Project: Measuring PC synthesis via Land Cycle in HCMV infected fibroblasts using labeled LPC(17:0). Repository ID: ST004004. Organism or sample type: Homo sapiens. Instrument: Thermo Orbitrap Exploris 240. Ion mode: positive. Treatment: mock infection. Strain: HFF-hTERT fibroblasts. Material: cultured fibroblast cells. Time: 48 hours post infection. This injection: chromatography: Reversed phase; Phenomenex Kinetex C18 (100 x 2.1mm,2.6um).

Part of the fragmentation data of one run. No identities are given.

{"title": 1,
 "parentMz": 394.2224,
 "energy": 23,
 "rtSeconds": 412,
 "data": [[50.9308, 869], [69.9525, 958], [75.9688, 813], [90.8816, 815], [92.9301, 808], [283.7530, 1000], [335.0609, 822]]}

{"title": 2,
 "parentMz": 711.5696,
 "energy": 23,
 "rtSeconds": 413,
 "data": [[184.0732, 1000], [185.0769, 151]]}

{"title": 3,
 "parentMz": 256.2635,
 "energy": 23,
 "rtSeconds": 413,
 "data": [[256.2632, 1000]]}

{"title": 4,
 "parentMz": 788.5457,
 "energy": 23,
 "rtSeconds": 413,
 "data": [[184.0735, 187], [207.9981, 1000], [582.5503, 260], [603.5354, 81], [604.5370, 864], [648.5074, 84], [702.5087, 102], [729.5223, 32]]}

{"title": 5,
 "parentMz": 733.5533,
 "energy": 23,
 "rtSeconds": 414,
 "data": [[146.9816, 35], [184.0733, 1000], [185.0769, 161], [186.0778, 75], [550.4853, 57], [674.4783, 115], [733.5522, 417]]}

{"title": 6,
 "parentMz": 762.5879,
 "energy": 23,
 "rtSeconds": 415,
 "data": [[184.0732, 496], [185.0772, 50], [577.5186, 1000], [578.5219, 72], [762.5859, 101]]}

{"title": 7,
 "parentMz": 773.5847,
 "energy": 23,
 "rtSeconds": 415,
 "data": [[184.0733, 1000], [589.5176, 67], [714.5064, 52], [773.5841, 264]]}

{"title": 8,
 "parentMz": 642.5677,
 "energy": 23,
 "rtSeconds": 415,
 "data": [[102.1277, 1000], [121.1013, 379], [306.6860, 357], [323.9197, 335], [353.1401, 304], [354.3076, 681], [397.3553, 330]]}

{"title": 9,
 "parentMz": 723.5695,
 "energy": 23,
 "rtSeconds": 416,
 "data": [[184.0732, 1000], [723.5689, 225]]}

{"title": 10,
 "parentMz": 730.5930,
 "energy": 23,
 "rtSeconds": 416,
 "data": [[184.0732, 1000]]}

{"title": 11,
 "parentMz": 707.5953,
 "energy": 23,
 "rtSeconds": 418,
 "data": [[184.0732, 1000], [185.0769, 150]]}

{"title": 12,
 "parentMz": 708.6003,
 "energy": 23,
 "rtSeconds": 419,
 "data": [[184.0730, 1000], [185.0767, 278], [186.0774, 139]]}

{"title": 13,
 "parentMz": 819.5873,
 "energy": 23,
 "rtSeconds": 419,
 "data": [[184.0733, 1000], [185.0769, 97], [222.0144, 30], [733.4785, 43], [734.4703, 33]]}

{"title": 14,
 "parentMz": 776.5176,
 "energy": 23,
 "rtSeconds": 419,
 "data": [[184.0732, 399], [591.5339, 1000], [592.5364, 37], [635.5024, 851], [636.5066, 31]]}

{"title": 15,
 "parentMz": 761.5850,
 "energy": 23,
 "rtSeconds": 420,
 "data": [[184.0734, 259], [339.2895, 147], [500.3964, 45], [578.5233, 71], [579.5259, 188], [623.5029, 1000], [624.5067, 37]]}

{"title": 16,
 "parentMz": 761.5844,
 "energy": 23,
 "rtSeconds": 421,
 "data": [[184.0732, 1000], [577.5189, 97], [761.5842, 244]]}

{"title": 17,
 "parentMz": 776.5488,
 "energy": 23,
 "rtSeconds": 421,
 "data": [[184.0733, 321], [591.5342, 1000], [592.5375, 50], [635.5027, 556], [636.5071, 46]]}

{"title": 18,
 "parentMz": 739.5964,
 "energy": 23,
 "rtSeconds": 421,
 "data": [[86.0964, 60], [184.0732, 595], [185.0769, 153], [186.0777, 69], [556.5060, 267], [680.4985, 1000], [681.5044, 44]]}

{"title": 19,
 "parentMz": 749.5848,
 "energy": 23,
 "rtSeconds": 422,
 "data": [[184.0732, 1000], [749.5847, 216]]}

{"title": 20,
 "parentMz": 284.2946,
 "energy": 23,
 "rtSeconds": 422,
 "data": [[284.2946, 1000]]}

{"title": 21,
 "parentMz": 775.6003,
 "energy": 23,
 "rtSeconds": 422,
 "data": [[184.0733, 1000], [590.5222, 39], [591.5344, 238], [634.4883, 40], [635.5029, 129], [775.5986, 218]]}

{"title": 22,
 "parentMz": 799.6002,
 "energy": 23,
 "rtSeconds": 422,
 "data": [[184.0732, 1000], [207.9980, 238], [592.5378, 57], [614.5205, 47], [658.4866, 51], [756.4641, 43], [799.5990, 204]]}

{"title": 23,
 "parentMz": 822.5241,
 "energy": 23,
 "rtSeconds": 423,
 "data": [[184.0732, 89], [207.9983, 50], [571.4695, 68], [637.5179, 115], [695.4616, 270], [754.5355, 1000], [755.5387, 58], [822.5188, 32]]}

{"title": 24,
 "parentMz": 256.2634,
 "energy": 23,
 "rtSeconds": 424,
 "data": [[256.2634, 1000]]}

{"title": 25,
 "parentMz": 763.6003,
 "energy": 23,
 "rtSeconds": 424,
 "data": [[184.0731, 1000], [578.5220, 180], [623.5026, 45], [763.6000, 244]]}

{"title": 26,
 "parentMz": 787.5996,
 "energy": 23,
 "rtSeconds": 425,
 "data": [[184.0732, 511], [185.0767, 53], [603.5341, 1000], [604.5374, 52], [647.5018, 60]]}

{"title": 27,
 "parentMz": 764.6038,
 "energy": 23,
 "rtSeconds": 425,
 "data": [[184.0732, 1000], [185.0769, 128], [579.5268, 57], [623.5027, 653], [624.5065, 46], [764.6008, 235]]}

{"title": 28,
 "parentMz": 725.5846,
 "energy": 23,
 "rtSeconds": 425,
 "data": [[184.0732, 1000], [666.4829, 65], [725.5844, 294]]}

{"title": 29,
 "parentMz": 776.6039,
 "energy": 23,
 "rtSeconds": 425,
 "data": [[184.0734, 327], [185.0770, 37], [591.5347, 1000], [592.5380, 76], [635.5032, 162], [776.6021, 75]]}

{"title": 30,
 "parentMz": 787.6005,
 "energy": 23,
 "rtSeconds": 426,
 "data": [[184.0732, 1000], [603.5342, 78], [646.4902, 35], [744.4648, 33], [787.5995, 235]]}

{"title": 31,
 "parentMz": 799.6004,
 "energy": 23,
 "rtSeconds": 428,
 "data": [[184.0732, 1000], [185.0770, 106], [615.5338, 148]]}

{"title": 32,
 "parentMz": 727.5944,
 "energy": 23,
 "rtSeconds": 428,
 "data": [[184.0732, 1000], [185.0768, 236], [186.0775, 102], [544.5062, 58], [587.5029, 151], [668.4985, 298]]}

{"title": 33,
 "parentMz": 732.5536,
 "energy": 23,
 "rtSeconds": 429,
 "data": [[184.0732, 1000], [732.5532, 206]]}

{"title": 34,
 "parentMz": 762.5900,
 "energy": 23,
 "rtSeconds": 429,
 "data": [[184.0732, 1000], [185.0770, 48], [186.0777, 38], [577.5189, 241], [621.4849, 58], [719.4620, 40], [762.5923, 108]]}

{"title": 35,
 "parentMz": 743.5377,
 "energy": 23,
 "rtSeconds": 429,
 "data": [[146.9818, 44], [184.0732, 1000], [560.4730, 68], [602.5143, 46], [684.4648, 148], [743.5367, 258]]}

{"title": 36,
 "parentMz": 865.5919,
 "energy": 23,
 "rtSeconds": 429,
 "data": [[102.1277, 38], [146.9818, 38], [184.0733, 36], [530.9173, 32], [559.5441, 38], [597.4870, 64], [605.5492, 361], [680.5684, 34], [721.4768, 288], [780.5511, 1000], [781.5561, 94]]}

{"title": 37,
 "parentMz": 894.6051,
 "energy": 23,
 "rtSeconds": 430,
 "data": [[177.9286, 269], [212.8461, 343], [314.2057, 280], [345.6788, 317], [508.2873, 340], [533.2590, 300], [548.5684, 310], [555.9795, 310], [597.4848, 288], [610.6684, 371], [634.5804, 337], [780.5507, 1000]]}

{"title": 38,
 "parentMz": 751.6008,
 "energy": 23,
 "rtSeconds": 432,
 "data": [[184.0732, 1000], [751.5999, 256]]}

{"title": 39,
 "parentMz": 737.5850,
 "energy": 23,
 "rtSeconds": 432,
 "data": [[184.0731, 1000], [737.5844, 234]]}

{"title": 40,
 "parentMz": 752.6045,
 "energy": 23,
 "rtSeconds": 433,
 "data": [[184.0730, 1000], [185.0768, 136], [752.6033, 294]]}

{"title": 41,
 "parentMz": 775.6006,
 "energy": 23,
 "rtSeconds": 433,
 "data": [[184.0731, 1000], [591.5347, 44], [775.5993, 227]]}

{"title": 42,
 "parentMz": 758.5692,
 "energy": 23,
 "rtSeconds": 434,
 "data": [[184.0731, 1000], [758.5692, 205]]}

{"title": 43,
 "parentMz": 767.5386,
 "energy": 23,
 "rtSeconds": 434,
 "data": [[184.0733, 105], [339.2892, 74], [340.2931, 78], [582.5500, 135], [585.4851, 72], [625.5184, 79], [626.5220, 1000], [709.4777, 133], [767.5319, 30]]}

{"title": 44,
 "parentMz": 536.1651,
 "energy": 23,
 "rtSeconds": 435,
 "data": [[149.0448, 116], [167.0554, 98], [221.0844, 44], [223.0637, 59], [239.0950, 57], [281.0509, 301], [299.0616, 1000], [341.0174, 31], [359.0284, 129], [415.0366, 455], [503.1072, 383], [519.1389, 63]]}

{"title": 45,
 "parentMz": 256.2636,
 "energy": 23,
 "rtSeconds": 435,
 "data": [[256.1858, 8], [256.2632, 1000]]}

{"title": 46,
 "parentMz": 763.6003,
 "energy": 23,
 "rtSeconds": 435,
 "data": [[184.0733, 1000], [763.6008, 216]]}

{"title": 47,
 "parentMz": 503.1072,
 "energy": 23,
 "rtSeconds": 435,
 "data": [[73.0468, 64], [91.0573, 47], [149.0448, 308], [167.0554, 281], [221.0844, 92], [239.0950, 128], [281.0510, 314], [299.0617, 1000], [341.0176, 70], [344.9765, 143], [359.0285, 228], [415.0366, 782], [503.1075, 166]]}

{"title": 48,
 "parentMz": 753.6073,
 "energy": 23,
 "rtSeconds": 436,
 "data": [[86.0964, 60], [146.9818, 102], [184.0733, 1000], [185.0769, 304], [186.0777, 226], [187.0812, 32], [549.4866, 44], [571.4711, 223], [571.5251, 50], [613.5186, 295], [695.4600, 340], [695.5206, 152]]}

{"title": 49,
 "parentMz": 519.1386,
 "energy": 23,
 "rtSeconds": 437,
 "data": [[73.0468, 35], [91.0574, 39], [149.0448, 162], [167.0554, 213], [221.0843, 48], [223.0635, 67], [239.0949, 75], [281.0508, 269], [299.0616, 1000], [341.0176, 36], [344.9763, 124], [359.0283, 163], [415.0365, 445], [503.1076, 47]]}

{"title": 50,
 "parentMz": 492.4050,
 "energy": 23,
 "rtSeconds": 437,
 "data": [[54.6963, 814], [55.6121, 755], [56.7733, 1000], [58.0558, 970], [70.3720, 663], [91.5812, 731], [102.5863, 722], [108.2122, 879], [113.3297, 853], [139.6280, 739], [157.6917, 782], [169.2699, 748], [237.7224, 827], [299.9289, 745], [314.4858, 792], [323.4142, 817]]}

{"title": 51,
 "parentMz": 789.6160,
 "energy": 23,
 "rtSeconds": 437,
 "data": [[164.0082, 35], [184.0732, 1000], [604.5380, 43], [605.5497, 180], [648.5042, 87], [649.5185, 49], [730.4817, 39], [746.4808, 59], [789.6155, 217]]}
